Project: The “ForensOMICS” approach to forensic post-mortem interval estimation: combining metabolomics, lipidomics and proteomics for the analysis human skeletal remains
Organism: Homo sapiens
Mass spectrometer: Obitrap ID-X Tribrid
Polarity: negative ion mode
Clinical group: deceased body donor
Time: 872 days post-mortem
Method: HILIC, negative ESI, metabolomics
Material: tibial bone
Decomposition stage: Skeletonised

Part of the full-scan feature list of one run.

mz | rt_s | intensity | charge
520.908 | 398 | 7.4e4 | -
730.327 | 398 | 5.3e4 | -
508.874 | 398 | 4.9e4 | -
582.878 | 399 | 6.2e4 | -
442.892 | 399 | 4.5e4 | -
713.565 | 399 | 4.4e4 | -
452.921 | 400 | 1.1e5 | -
588.895 | 400 | 4.5e4 | -
813.716 | 400 | 7.6e4 | -
699.630 | 400 | 6.6e4 | 1
686.547 | 400 | 4.4e4 | 1
891.744 | 402 | 2.7e5 | 1
1005.830 | 402 | 1.7e5 | 1
367.356 | 402 | 1.5e5 | -
1119.949 | 402 | 1.4e5 | 1
757.416 | 402 | 1.0e5 | 1
858.607 | 402 | 9.8e4 | 1
963.783 | 402 | 9.8e4 | 1
831.420 | 402 | 5.1e4 | 1
927.835 | 402 | 4.7e4 | -
688.489 | 402 | 4.6e4 | -
695.446 | 403 | 2.6e5 | 1
706.596 | 403 | 1.7e5 | 1
696.569 | 403 | 1.6e5 | -
723.587 | 403 | 8.7e4 | -
825.403 | 403 | 8.6e4 | 1
763.433 | 403 | 8.5e4 | 1
595.448 | 403 | 1.7e5 | 1
689.429 | 403 | 1.5e5 | 1
802.557 | 403 | 1.3e5 | 1
744.522 | 403 | 8.8e4 | -
893.390 | 403 | 5.2e4 | -
908.628 | 404 | 2.2e5 | 1
976.615 | 404 | 4.9e4 | 1
1068.949 | 404 | 1.7e5 | 1
670.552 | 404 | 1.3e5 | 1
440.887 | 404 | 5.9e4 | -
680.581 | 405 | 1.9e5 | 1
508.471 | 405 | 7.2e4 | -
666.459 | 405 | 5.2e4 | 1
725.603 | 406 | 3.2e5 | 1
588.398 | 406 | 6.0e4 | -
1053.927 | 406 | 5.5e4 | 1
567.455 | 406 | 5.3e4 | 1
576.861 | 406 | 5.1e4 | -
590.396 | 406 | 5.0e4 | 1
794.558 | 406 | 5.0e4 | 1
720.543 | 406 | 4.8e4 | -
441.279 | 406 | 4.5e4 | -
593.487 | 406 | 2.5e5 | 1
822.589 | 406 | 1.3e5 | 1
776.599 | 406 | 8.3e4 | 1
620.454 | 406 | 5.5e4 | 1
761.579 | 407 | 1.4e5 | 1
586.490 | 407 | 7.6e4 | -
728.557 | 407 | 7.1e4 | 1
598.503 | 407 | 6.7e4 | -
896.560 | 407 | 5.8e4 | 1
747.622 | 407 | 4.7e4 | -
617.510 | 407 | 6.2e4 | 1
600.519 | 408 | 2.1e5 | 1
734.532 | 408 | 1.5e5 | 1
590.490 | 408 | 1.1e5 | 1
812.548 | 408 | 1.0e5 | 1
841.729 | 408 | 6.7e4 | 1
880.538 | 408 | 6.1e4 | 1
955.814 | 408 | 5.3e4 | 1
947.523 | 408 | 5.1e4 | 1
885.553 | 408 | 2.0e5 | 1
739.549 | 408 | 1.2e5 | 1
1044.949 | 408 | 9.0e4 | -
953.540 | 408 | 7.8e4 | 1
720.522 | 410 | 1.4e5 | -
1045.943 | 410 | 1.1e5 | 1
801.542 | 410 | 7.3e4 | -
807.537 | 410 | 6.7e4 | 1
519.389 | 410 | 4.9e4 | 1
616.513 | 410 | 4.6e4 | -
1095.950 | 410 | 3.0e5 | 1
939.783 | 410 | 1.7e5 | 1
834.607 | 410 | 1.3e5 | -
689.554 | 410 | 9.2e4 | 1
879.536 | 410 | 8.6e4 | -
1093.931 | 410 | 8.2e4 | -
766.570 | 410 | 6.3e4 | 1
661.417 | 410 | 6.2e4 | -
1117.931 | 410 | 5.7e4 | 1
792.561 | 410 | 5.7e4 | 1
577.443 | 410 | 5.1e4 | -
665.429 | 411 | 2.3e5 | 1
571.448 | 411 | 1.0e5 | -
717.438 | 411 | 5.4e4 | 1
739.433 | 411 | 8.8e4 | 1
649.451 | 411 | 8.0e4 | 1
1070.965 | 412 | 2.7e5 | -
733.416 | 412 | 1.3e5 | 1
835.611 | 412 | 1.2e5 | -
534.486 | 412 | 7.9e4 | -
721.522 | 412 | 7.6e4 | 1
1094.960 | 412 | 6.3e4 | -
